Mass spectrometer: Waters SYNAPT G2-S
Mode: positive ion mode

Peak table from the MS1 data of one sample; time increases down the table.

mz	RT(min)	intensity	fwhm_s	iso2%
327.077	14.89	3.3e2	1	-
98.984	14.89	2.8e2	2	-
133.064	14.90	2.9e2	1	-
367.365	14.90	3.8e2	1	-
131.928	14.90	3.5e2	1	-
621.322	14.91	3.1e2	2	-
141.982	14.92	3.3e2	1	-
105.033	14.92	2.2e2	2	-
309.185	14.92	3.1e2	2	-
367.362	14.92	2.8e2	1	-
603.313	14.93	3.3e2	2	-
279.092	14.94	3.7e2	3	-
161.094	14.94	2.7e2	3	-
115.958	14.95	2.2e2	3	-
137.986	14.96	3.3e2	7	-
133.928	14.97	2.9e2	5	-
411.017	14.97	2.9e2	3	-
598.327	14.97	2.7e2	7	-
309.184	15.00	3.7e2	5	-
113.962	15.00	2.6e2	8	-
126.970	15.00	2.4e2	6	-
141.958	15.00	3.1e2	3	-
541.268	15.00	2.5e2	4	-
100.956	15.00	3.7e2	4	-
113.964	15.00	3.2e2	4	-
179.084	15.01	3.1e2	6	-
569.294	15.02	2.3e2	1	-
595.313	15.02	2.6e2	2	-
621.324	15.03	2.8e2	3	-
171.148	15.03	2.6e2	3	-
144.982	15.03	2.1e2	1	-
115.956	15.03	2.8e2	1	-
279.091	15.04	4.6e2	1	-
603.319	15.04	2.9e2	3	-
97.968	15.04	2.8e2	2	-
235.166	15.04	2.6e2	2	-
595.306	15.04	2.3e2	2	-
598.331	15.05	2.3e2	4	-
214.914	15.07	3.0e2	1	-
275.108	15.07	2.3e2	2	-
333.333	15.09	3.0e2	2	-
411.013	15.09	2.3e2	2	-
327.074	15.10	4.1e2	3	-
125.985	15.10	3.4e2	4	-
100.956	15.10	2.4e2	2	-
133.929	15.11	3.2e2	5	-
167.992	15.11	2.4e2	1	-
541.265	15.12	4.1e2	1	-
365.131	15.12	3.4e2	5	-
113.963	15.12	2.7e2	4	-
235.167	15.13	2.3e2	2	-
603.310	15.13	2.5e2	2	-
434.299	15.14	2.8e2	4	-
100.956	15.14	3.1e2	2	-
621.327	15.15	3.0e2	2	-
125.985	15.16	3.4e2	2	-
569.295	15.16	2.2e2	1	-
598.328	15.17	2.6e2	1	-
194.115	15.18	2.4e2	1	-
99.512	15.18	2.3e2	3	-
279.229	15.22	4.0e2	3	-
137.986	15.22	3.4e2	10	-
115.957	15.23	3.2e2	1	-
279.089	15.24	4.3e2	2	-
598.322	15.26	2.6e2	5	-
187.126	15.26	2.4e2	2	-
621.325	15.27	2.9e2	1	-
437.468	15.30	2.7e2	1	-
327.073	15.30	2.6e2	5	-
598.329	15.30	3.3e2	6	-
100.956	15.30	3.0e2	4	-
171.147	15.32	3.5e2	1	-
279.091	15.33	4.6e2	2	-
333.331	15.33	3.0e2	4	-
131.929	15.33	2.5e2	1	-
124.086	15.34	2.4e2	2	-
99.511	15.36	2.3e2	1	-
97.969	15.36	3.2e2	1	-
171.147	15.38	4.6e2	1	-
542.268	15.38	2.3e2	1	-
279.230	15.38	2.6e2	5	-
135.925	15.39	2.4e2	5	-
437.470	15.39	2.4e2	2	-
235.166	15.40	2.4e2	1	-
125.986	15.41	2.4e2	4	-
136.061	15.41	2.2e2	3	-
399.353	15.44	4.3e2	4	-
296.292	15.44	4.0e2	4	-
598.331	15.45	3.6e2	6	-
97.968	15.45	2.4e2	3	-
404.355	15.46	2.5e2	1	-
411.017	15.46	2.3e2	2	-
457.282	15.47	2.8e2	2	-
99.511	15.47	2.1e2	3	-
279.091	15.47	4.1e2	3	-
357.164	15.47	2.3e2	3	-
327.074	15.48	2.8e2	3	-
133.063	15.48	2.4e2	1	-
135.925	15.49	3.2e2	2	-
542.263	15.49	2.5e2	2	-
598.325	15.49	4.0e2	5	-
283.261	15.49	2.8e2	1	-
115.957	15.49	3.5e2	2	-
598.335	15.49	3.1e2	2	-
113.963	15.50	3.0e2	4	-
306.275	15.50	4.4e2	3	-
569.292	15.50	2.8e2	4	-
376.293	15.51	2.3e2	2	-
131.929	15.52	2.2e2	3	-
133.928	15.54	4.3e2	17	-
621.326	15.54	3.4e2	2	-
411.011	15.55	2.2e2	1	-
115.956	15.55	3.3e2	1	-
335.338	15.55	2.2e2	2	-
235.168	15.55	2.2e2	1	-
437.474	15.55	2.2e2	2	-
100.957	15.57	2.4e2	2	-
104.008	15.57	2.2e2	2	-
286.308	15.59	4.2e2	2	-
437.469	15.59	3.0e2	2	-
365.135	15.60	3.0e2	1	-
141.958	15.60	2.2e2	5	-
542.263	15.61	2.6e2	7	-
598.332	15.61	3.8e2	3	-
286.305	15.61	3.5e2	3	-
125.986	15.61	3.9e2	2	-
136.061	15.61	2.2e2	1	-
141.982	15.66	3.0e2	3	-
125.986	15.68	3.4e2	2	-
499.353	15.68	3.2e2	4	-
137.986	15.68	3.0e2	9	-
306.277	15.69	2.6e2	3	-
269.206	15.69	2.5e2	2	-
599.328	15.69	2.4e2	2	-
619.309	15.70	2.9e2	3	-
343.220	15.70	2.2e2	3	-
355.223	15.71	2.4e2	2	-
163.075	15.72	2.9e2	2	-
115.956	15.72	2.8e2	1	-
100.955	15.73	3.5e2	1	-
97.968	15.73	3.2e2	2	-
355.217	15.75	3.2e2	2	-
635.275	15.75	2.8e2	1	-
137.986	15.75	3.5e2	2	-
325.210	15.75	3.1e2	5	-
104.008	15.75	2.3e2	4	-
621.322	15.76	2.8e2	2	-
171.148	15.77	4.2e2	1	-
313.233	15.77	2.1e2	3	-
523.252	15.77	2.1e2	4	-
118.064	15.77	2.4e2	2	-
131.929	15.78	2.4e2	4	-
279.086	15.78	2.9e2	2	-
499.350	15.79	3.3e2	2	-
595.311	15.80	2.2e2	4	-
133.929	15.80	4.4e2	1	-
349.157	15.80	4.1e2	1	-
523.255	15.81	2.4e2	1	-
598.321	15.82	2.8e2	2	-
99.511	15.82	2.3e2	4	-
400.337	15.82	2.4e2	1	-
437.470	15.83	2.2e2	4	-
121.100	15.83	2.8e2	1	-
402.350	15.84	2.8e2	4	-
619.307	15.84	2.2e2	8	-
113.962	15.88	3.6e2	2	-
167.992	15.88	2.4e2	4	-
283.260	15.88	2.2e2	5	-
139.112	15.88	2.1e2	3	-
400.339	15.89	3.4e2	3	-
137.986	15.89	2.8e2	4	-
141.982	15.89	2.8e2	6	-
428.365	15.89	4.6e2	6	-
143.957	15.89	2.4e2	4	-
348.285	15.89	2.2e2	4	-
310.306	15.89	2.1e2	2	-
523.250	15.89	2.9e2	4	-
171.147	15.89	2.9e2	1	-
366.132	15.89	2.2e2	2	-
598.321	15.91	4.5e2	2	-
163.075	15.91	3.5e2	2	-
341.090	15.91	3.1e2	3	-
327.073	15.92	2.2e2	4	-
402.353	15.92	2.6e2	2	-
499.349	15.92	3.5e2	1	-
113.963	15.92	3.5e2	1	-
133.928	15.93	3.6e2	3	-
97.968	15.93	3.3e2	2	-
523.256	15.93	2.9e2	2	-
411.015	15.94	2.3e2	1	-
428.370	15.94	3.6e2	4	-
135.926	15.95	2.5e2	2	-
437.470	15.96	2.8e2	1	-
171.147	15.97	4.0e2	2	-
621.323	15.97	2.8e2	3	-
531.401	15.97	2.3e2	4	-
366.134	15.97	2.7e2	2	-
631.389	15.97	2.5e2	2	-
595.306	15.97	2.5e2	4	-
569.294	15.97	2.2e2	1	-
